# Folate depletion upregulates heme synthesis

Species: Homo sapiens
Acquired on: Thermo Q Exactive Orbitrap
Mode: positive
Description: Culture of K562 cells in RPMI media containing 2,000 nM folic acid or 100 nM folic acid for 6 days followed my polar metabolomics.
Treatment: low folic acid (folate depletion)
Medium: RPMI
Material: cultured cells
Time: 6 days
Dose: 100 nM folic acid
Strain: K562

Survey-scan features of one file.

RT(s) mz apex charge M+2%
563 186.160 3.4e5 - -
563 361.183 2.9e5 - -
563 269.077 2.3e5 - -
563 374.037 2.2e5 - -
563 134.058 1.5e5 - -
563 192.087 1.1e5 - -
563 142.014 1.0e5 - -
566 277.103 7.8e5 - -
566 228.050 4.3e5 - -
566 352.055 3.6e5 - -
566 299.124 3.5e5 - -
566 268.103 3.0e5 - -
566 176.103 2.6e5 - -
566 349.118 2.5e5 - -
566 323.108 1.8e5 - -
566 361.172 1.4e5 - -
566 72.045 1.2e5 - -
566 412.138 1.1e5 - -
566 214.035 9.9e4 - -
568 136.061 1.2e6 - -
568 246.097 3.0e5 - -
568 264.108 1.7e5 - -
568 267.098 1.6e5 - -
568 229.046 1.6e5 - -
568 338.342 1.4e5 - -
568 130.159 1.4e5 - -
568 172.116 1.3e5 - -
568 120.045 1.2e5 - -
568 203.184 9.9e4 - -
570 162.088 5.3e5 - -
570 142.032 3.4e5 - -
570 185.092 2.5e5 - -
570 245.077 2.0e5 - -
570 272.088 1.7e5 - -
570 200.165 1.6e5 - -
570 226.180 1.6e5 - -
570 869.685 1.6e5 - -
570 100.076 1.2e5 - -
572 76.022 9.9e5 - -
572 162.022 9.3e5 - -
572 291.065 6.5e5 - -
572 245.059 4.7e5 - -
572 519.180 4.6e5 - -
572 290.081 3.9e5 - -
572 659.139 3.7e5 1 -
572 186.040 3.6e5 - -
572 346.038 2.8e5 - -
572 229.082 2.7e5 - -
572 246.564 2.7e5 - -
572 76.021 2.6e5 - -
572 291.083 2.4e5 - -
572 386.069 2.1e5 - -
572 653.122 1.9e5 - -
572 101.060 1.6e5 - -
572 361.076 1.3e5 - -
572 287.088 1.2e5 - -
572 159.117 1.0e5 - -
574 637.159 1.0e6 1 -
574 106.050 7.7e5 - -
574 384.115 6.0e5 - -
574 306.082 4.9e5 - -
574 307.946 4.3e5 - -
574 425.045 3.9e5 - -
574 116.017 3.0e5 - -
574 77.022 2.9e5 - -
574 500.095 2.7e5 - -
574 247.093 2.7e5 - -
574 344.181 2.4e5 - -
574 492.123 2.3e5 - -
574 157.080 2.1e5 - -
574 84.043 1.9e5 - -
574 189.179 1.6e5 - -
574 155.107 1.4e5 - -
574 173.056 1.4e5 - -
574 240.143 1.1e5 - -
574 227.055 1.0e5 - -
575 308.120 4.9e5 - -
576 252.108 8.2e5 - -
576 129.139 7.9e5 - -
576 144.066 1.8e5 - -
576 287.064 1.5e5 - -
578 298.097 9.8e5 - -
578 250.093 9.0e5 - -
581 491.158 1.2e6 - -
581 148.012 6.3e5 - -
581 317.083 6.3e5 - -
581 130.055 6.0e5 - -
581 148.107 2.7e5 - -
581 227.034 2.5e5 - -
581 130.090 1.9e5 - -
583 184.007 1.4e6 - -
583 131.034 7.4e5 - -
583 184.056 6.1e5 - -
583 154.074 5.7e5 - -
583 211.057 4.7e5 - -
583 85.029 3.9e5 - -
583 166.063 3.5e5 - -
583 264.055 3.0e5 - -
583 130.011 2.3e5 - -
585 149.058 1.1e6 - -
585 198.038 9.5e5 - -
585 86.096 7.5e5 - -
585 170.043 5.9e5 - -
585 389.122 5.1e5 - -
585 238.045 3.3e5 - -
585 194.066 2.8e5 - -
585 353.097 2.4e5 - -
587 427.107 1.2e6 - -
587 222.029 1.1e6 - -
587 381.103 5.9e5 - -
587 395.162 5.3e5 - -
589 280.103 1.2e6 - -
589 148.068 6.8e5 - -
589 82.014 3.2e5 - -
589 71.073 1.4e5 - -
591 184.086 8.6e5 - -
591 184.139 7.8e5 - -
591 263.055 5.1e5 - -
591 262.092 5.0e5 - -
591 184.045 4.2e5 - -
591 285.119 2.5e5 - -
591 278.087 2.3e5 - -
591 303.067 2.0e5 - -
591 80.974 1.3e5 - -
593 136.061 8.2e5 - -
593 264.048 5.2e5 - -
593 263.050 5.1e5 - -
593 323.087 2.8e5 - -
593 184.096 2.5e5 - -
593 139.056 2.3e5 - -
593 289.052 2.2e5 - -
593 208.082 2.0e5 - -
593 237.196 1.9e5 - -
593 161.129 1.7e5 - -
593 504.181 1.5e5 - -
593 249.108 1.5e5 - -
593 180.087 1.4e5 - -
593 425.045 1.2e5 - -
596 340.028 8.5e5 - -
596 195.003 3.5e5 - -
596 156.027 3.1e5 - -
596 178.009 2.8e5 - -
596 464.098 2.8e5 - -
596 358.123 2.7e5 - -
596 110.071 2.6e5 - -
596 197.041 2.5e5 - -
596 365.105 1.6e5 - -
596 159.077 1.5e5 - -
596 519.179 9.2e4 - -
598 173.021 1.0e6 - -
598 98.984 8.4e5 - -
598 200.056 5.8e5 - -
598 282.118 3.4e5 - -
598 288.072 2.5e5 - -
598 114.055 2.0e5 - -
598 328.125 1.9e5 - -
598 238.092 1.2e5 - -
598 260.076 1.1e5 - -
598 247.093 1.1e5 - -
600 271.104 7.1e5 - -
600 129.066 4.4e5 - -
600 309.129 3.3e5 - -
600 230.043 3.2e5 - -
600 263.088 3.0e5 - -
600 450.006 2.4e5 - -
600 450.019 2.2e5 - -
600 383.034 1.9e5 - -
600 158.154 1.7e5 - -
600 214.035 1.5e5 - -
600 101.071 1.5e5 - -
600 248.077 1.4e5 - -
600 279.102 1.0e5 - -
602 522.137 1.3e6 1 -
602 361.052 1.1e6 - -
602 310.113 6.6e5 - -
602 110.035 4.2e5 - -
602 178.071 4.2e5 - -
602 127.062 3.8e5 - -
602 166.063 3.2e5 - -
602 245.077 2.9e5 - -
602 292.103 2.8e5 - -
602 378.071 2.6e5 - -
602 245.061 2.5e5 - -
602 761.588 2.2e5 - -
602 280.066 2.1e5 - -
602 655.117 1.9e5 - -
602 402.067 1.7e5 - -
602 348.070 1.6e5 - -
602 171.077 1.2e5 - -
602 174.076 1.2e5 - -
602 338.120 1.1e5 - -
604 227.223 9.5e5 1 -
604 677.133 6.5e5 1 -
604 112.051 5.3e5 - -
604 275.053 4.0e5 - -
604 417.048 3.4e5 - -
604 431.073 3.2e5 - -
604 322.044 2.9e5 - -
604 97.029 2.1e5 - -
604 308.065 2.1e5 - -
604 264.040 1.6e5 - -
604 166.013 1.6e5 - -
604 699.114 1.3e5 - -
604 340.055 1.3e5 - -
604 360.150 1.2e5 - -
604 273.072 1.0e5 - -
606 300.084 4.7e5 - -
606 166.064 4.2e5 - -
606 132.077 3.7e5 - -
606 210.061 2.7e5 - -
606 202.108 2.6e5 - -
606 261.570 2.3e5 - -
606 134.081 1.7e5 - -
606 121.069 1.6e5 - -
606 433.332 1.3e5 - -
606 438.118 1.0e5 - -
606 114.066 1.0e5 - -
609 138.055 1.3e6 1 -
609 215.016 1.3e6 - -
609 276.119 1.1e6 1 -
609 215.067 7.1e5 - -
609 422.037 3.2e5 - -
609 773.153 3.0e5 - -
609 192.087 2.8e5 - -
609 198.040 2.5e5 - -
609 168.066 2.2e5 - -
609 315.059 1.7e5 - -
609 126.055 1.3e5 - -
609 306.075 1.3e5 - -
609 396.108 1.1e5 - -
611 210.040 1.5e6 1 -
611 476.098 1.0e6 1 -
611 216.051 8.5e5 1 -
611 630.072 8.0e5 1 -
611 405.010 6.5e5 - -
611 615.155 5.8e5 1 -
611 144.066 5.1e5 - -
611 205.082 5.1e5 - -
611 166.079 4.4e5 - -
611 220.082 3.8e5 - -
611 270.045 3.1e5 - -
611 291.083 1.9e5 - -
611 224.077 1.7e5 - -
611 166.128 1.7e5 - -
611 273.119 1.5e5 - -
611 164.035 1.3e5 - -
611 184.009 1.3e5 - -
611 209.032 1.3e5 - -
611 196.024 1.3e5 - -
611 222.097 1.1e5 - -
611 325.043 1.1e5 - -
611 498.079 9.4e4 - -
613 324.059 9.7e5 - -
613 173.056 5.0e5 - -
613 104.110 3.9e5 - -
613 709.329 3.4e5 3 -
613 274.092 2.9e5 - -
613 167.068 2.9e5 - -
613 652.053 2.6e5 - -
613 240.108 1.5e5 - -
613 786.600 1.5e5 - -
613 241.155 1.3e5 - -
613 356.130 1.2e5 - -
613 136.022 9.4e4 - -
615 204.050 9.1e5 - -
615 174.040 3.6e5 - -
615 365.113 3.4e5 - -
615 104.103 3.4e5 - -
615 171.005 2.8e5 - -
615 166.081 2.1e5 - -
615 187.024 2.1e5 - -
615 104.112 1.8e5 - -
615 100.039 1.7e5 - -
615 289.067 1.6e5 - -
615 106.111 1.5e5 - -
615 214.969 1.4e5 - -
615 166.014 1.4e5 - -
615 111.008 1.4e5 - -
615 113.024 1.3e5 - -
615 104.135 1.3e5 - -
615 192.988 1.2e5 - -
615 185.092 1.2e5 - -
615 88.076 1.2e5 - -
615 139.123 1.2e5 - -
615 277.180 1.1e5 - -
615 130.159 1.1e5 - -
615 171.138 1.0e5 - -
615 242.066 1.0e5 - -
615 252.997 9.8e4 - -
617 188.053 6.3e5 - -
617 233.066 5.1e5 - -
617 215.055 4.4e5 - -
617 262.104 4.1e5 - -
617 104.111 4.0e5 - -
617 260.076 2.9e5 - -
617 868.138 2.3e5 - -
617 105.104 1.9e5 - -
617 208.082 1.8e5 - -
617 235.093 1.8e5 - -
617 127.050 1.8e5 - -
617 536.166 9.3e4 - -
619 155.045 5.0e5 - -
619 387.095 2.7e5 - -
619 255.048 1.9e5 - -
619 200.103 1.5e5 - -
619 182.085 1.4e5 - -
619 278.124 1.3e5 - -
619 117.070 1.2e5 - -
619 331.077 1.2e5 - -
619 315.119 1.1e5 - -
619 171.077 1.0e5 - -
619 159.117 9.1e4 - -
622 349.055 2.9e5 - -
622 346.047 1.3e5 - -
622 420.332 1.1e5 - -
622 411.068 1.1e5 - -
624 89.107 3.1e5 - -
624 137.046 1.8e5 - -
624 365.105 1.7e5 - -
624 347.168 1.7e5 - -
624 130.142 9.4e4 - -
624 187.072 9.2e4 - -
626 123.041 5.9e5 - -
626 72.081 5.5e5 - -
626 215.223 3.7e5 - -
626 267.108 3.5e5 - -
626 156.029 1.3e5 - -
628 213.048 1.4e6 1 -
628 129.139 1.2e6 - -
628 191.067 1.1e6 1 -
628 263.013 8.9e5 - -
628 112.112 3.8e5 - -
628 229.022 3.8e5 - -
628 250.051 2.7e5 - -
628 236.124 2.7e5 - -
628 278.987 2.7e5 - -
628 203.223 2.3e5 - -
628 492.009 9.8e4 - -
628 203.184 9.6e4 - -
630 144.048 9.3e5 - -
630 234.077 7.1e5 - -
630 114.092 4.7e5 - -
630 164.009 4.5e5 - -
630 232.141 2.3e5 - -
630 305.028 2.3e5 - -
630 283.046 2.3e5 - -
630 175.072 2.2e5 - -
630 185.991 1.9e5 - -
630 252.048 1.9e5 - -
630 293.084 1.7e5 - -
630 766.855 1.5e5 - -
630 318.080 1.5e5 - -
630 205.023 1.1e5 - -
630 120.966 9.8e4 - -
632 309.129 4.0e5 - -
632 307.077 2.4e5 - -
632 298.080 2.3e5 - -
632 97.029 1.8e5 - -
632 253.008 1.7e5 - -
632 342.140 1.0e5 - -
632 304.162 9.2e4 - -
635 131.118 6.8e5 - -
635 201.051 2.4e5 - -
635 161.056 2.2e5 - -
635 284.197 1.7e5 - -
635 319.161 1.2e5 - -
635 213.016 1.1e5 - -
635 310.113 1.0e5 - -
635 202.035 9.9e4 - -
637 296.098 3.3e5 - -
637 338.077 2.8e5 - -
637 221.077 2.0e5 - -
637 207.061 1.7e5 - -
639 314.108 9.0e5 1 -
639 285.072 6.0e5 - -
639 243.027 4.5e5 - -
639 509.093 2.6e5 - -
639 145.050 1.7e5 - -
639 351.140 1.5e5 - -
639 278.087 1.4e5 - -
639 306.082 9.1e4 - -
641 362.072 9.7e5 1 -
641 177.051 9.5e5 - -
641 390.103 6.2e5 1 -
641 269.029 5.2e5 1 -
641 283.019 4.1e5 - -
641 244.045 3.9e5 - -
641 288.072 2.9e5 - -
641 275.087 2.9e5 - -
641 186.040 2.6e5 - -
641 182.045 2.6e5 - -
641 128.034 2.3e5 - -
641 711.936 2.0e5 - -
641 617.698 1.9e5 - -
641 315.034 1.8e5 - -
641 116.034 1.7e5 - -
641 225.040 1.5e5 - -
641 203.007 1.3e5 - -
641 270.061 1.2e5 - -
641 452.134 1.2e5 - -
